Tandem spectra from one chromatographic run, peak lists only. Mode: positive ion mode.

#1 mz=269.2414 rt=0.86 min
123.117|31
135.118|36
171.130|35
209.120|40
209.187|40
223.201|38
228.110|44
229.216|100
229.981|28
230.231|42
240.151|43
243.231|37
248.237|38
267.154|100

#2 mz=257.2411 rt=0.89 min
95.089|100
97.104|50
108.094|52
112.082|46
130.077|64
139.111|90
167.141|50
168.167|46
216.886|61
219.206|86
219.223|55
222.016|49
223.052|57
243.140|58

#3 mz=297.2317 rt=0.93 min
149.137|38
164.981|36
166.089|35
171.176|31
213.147|43
219.216|36
239.125|83
246.156|36
253.885|35
256.224|36
257.245|100
261.186|47
275.260|36
275.287|39

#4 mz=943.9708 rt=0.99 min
241.061|71
293.200|100
307.207|88
317.049|12
382.820|31
504.823|79
550.023|90
556.685|57
591.987|76
746.868|62
791.946|88
827.946|12
886.307|79

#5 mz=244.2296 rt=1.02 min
102.966|78
171.135|67
198.014|72
201.183|58
210.985|60
212.091|70
218.160|100
227.966|65
242.246|60
244.233|53

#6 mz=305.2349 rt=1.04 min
112.038|86
132.900|57
135.000|51
181.057|25
198.973|100
209.078|88
222.158|61
236.963|100
245.033|82
282.215|10
282.931|76
285.178|63

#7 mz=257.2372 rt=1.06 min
97.928|31
109.097|32
111.117|34
120.877|31
135.114|37
137.132|34
139.107|32
163.148|33
195.131|33
197.027|30
213.234|29
219.209|100
237.224|50
239.154|33

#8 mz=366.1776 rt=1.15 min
223.158|11
263.902|72
283.133|60
301.146|45
303.108|53
303.940|92
306.245|81
309.132|83
323.202|72
326.200|81
327.229|40
327.942|100
345.046|83
364.185|87

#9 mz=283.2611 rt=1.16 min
103.053|45
109.100|100
165.027|66
167.141|34
219.211|61
226.220|40
239.146|43
239.208|34
243.225|59
246.087|48
257.248|39
261.252|47
265.122|48
265.229|45

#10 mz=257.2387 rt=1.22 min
111.928|37
121.103|37
137.065|47
138.152|40
149.133|80
179.144|41
181.156|40
185.151|65
213.970|44
215.199|48
219.209|100
220.209|66
238.218|41
241.107|40

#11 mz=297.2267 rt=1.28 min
95.087|40
120.082|43
158.106|49
166.087|49
239.241|47
253.254|40
255.123|57
257.236|82
257.263|100
259.760|42
268.930|43
271.263|40
273.144|52
278.120|41

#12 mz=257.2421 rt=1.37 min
93.121|71
117.090|60
136.922|60
167.968|64
191.941|64
197.113|63
211.173|64
215.206|100
217.185|59
224.073|60
232.068|59
237.222|71
242.107|65
255.126|66

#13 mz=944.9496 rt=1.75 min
227.089|86
330.326|66
448.101|63
550.817|61
644.472|56
688.224|70
719.994|59
729.876|73
742.757|54
819.703|70
823.166|63
843.973|63
919.685|61
941.041|100

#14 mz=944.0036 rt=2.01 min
159.119|100
487.058|84
512.228|62
549.234|59
630.961|100
681.863|41
726.052|70
782.063|70
810.282|46
846.391|89
861.723|100

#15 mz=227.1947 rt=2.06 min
109.104|70
116.074|94
131.109|78
143.111|54
153.126|57
165.214|8
183.117|76
191.178|68
192.190|59
212.053|56
225.108|100

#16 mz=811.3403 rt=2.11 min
138.063|76
171.070|67
183.113|72
249.097|83
257.140|63
373.024|63
381.186|83
413.162|98
448.404|72
491.232|63
569.560|100
675.093|61
732.061|72
803.036|61

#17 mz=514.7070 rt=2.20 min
77.083|29
141.104|28
215.081|35
235.087|46
335.650|36
374.667|31
384.208|44
406.494|28
413.182|31
426.694|57
432.188|32
488.690|38
505.204|100
505.749|43

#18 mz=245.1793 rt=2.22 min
82.080|42
132.098|25
146.989|33
159.023|25
166.131|38
178.795|34
187.095|26
197.123|39
198.127|37
204.969|40
207.120|27
243.133|25
243.285|38
245.183|100

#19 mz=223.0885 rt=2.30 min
96.942|26
98.024|8
109.100|25
116.970|18
140.945|18
141.961|28
161.951|16
179.070|19
199.035|13
205.788|4
221.115|17
223.090|100

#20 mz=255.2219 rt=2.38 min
98.006|85
110.106|82
135.114|80
140.067|67
149.137|100
150.140|93
167.141|80
181.169|87
191.173|67
199.166|67
215.136|98
235.085|65
236.938|84
238.220|76

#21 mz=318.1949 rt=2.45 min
147.049|36
159.111|37
173.056|28
194.062|57
205.017|33
209.083|43
254.123|32
259.059|28
261.058|34
263.091|30
271.164|26
295.166|30
316.145|30
316.210|100

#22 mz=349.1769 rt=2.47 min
125.059|41
153.064|43
155.065|62
185.082|60
187.111|51
227.170|43
242.073|59
268.819|51
271.158|52
311.094|55
320.100|42
327.157|46
334.287|39
349.181|100

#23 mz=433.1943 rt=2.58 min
133.929|87
227.182|78
231.116|82
236.044|85
314.156|93
331.208|94
351.154|82
360.215|100
361.909|80
365.195|96
367.245|94
383.018|85
387.072|82
394.227|85

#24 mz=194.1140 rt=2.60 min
103.057|27
120.080|100
131.053|53
135.051|28
140.034|34
160.989|33
165.106|43
179.989|18
192.109|38

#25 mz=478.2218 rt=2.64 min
151.076|76
153.064|60
163.074|53
218.110|56
251.124|57
297.146|53
304.037|66
311.294|67
328.094|53
363.164|53
424.866|70
439.488|74
459.992|100
464.918|79

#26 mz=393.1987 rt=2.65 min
110.072|69
124.088|76
138.969|89
156.063|100
184.828|80
197.166|75
243.155|71
285.209|84
309.163|75
313.194|84
326.146|80
329.183|71
360.710|76
361.100|87

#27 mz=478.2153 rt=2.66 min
174.965|57
187.094|58
237.119|67
243.133|64
244.102|58
285.128|58
291.074|66
358.182|67
368.688|57
389.976|61
402.690|58
450.205|59
457.775|100
476.304|59

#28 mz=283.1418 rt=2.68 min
97.987|51
123.113|57
176.147|54
193.087|62
221.033|60
226.106|71
233.024|48
237.211|48
243.236|65
244.037|47
247.144|47
251.081|70
266.144|60
281.139|100

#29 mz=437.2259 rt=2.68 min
213.127|77
250.755|90
261.167|98
262.994|81
271.125|71
296.159|73
303.108|79
309.142|100
339.211|71
340.135|73
363.172|73
399.148|71
420.280|96
420.839|71

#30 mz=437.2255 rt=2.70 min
120.079|65
133.065|73
155.062|100
156.033|62
305.044|71
332.107|76
361.720|89
384.836|60
419.126|60
419.228|75
426.192|87
432.142|65
435.184|63
435.264|83

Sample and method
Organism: Homo sapiens
Acquired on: maXis
Preparation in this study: Skin swabs extracted in 50% ethanol, analysed by LC-MS/MS on a Bruker maXis qTOF.
Sample: material: facial skin swab; time: day 4
Dataset: 3D molecular analysis of skin surface Time Course -man-Face. MS/MS Data
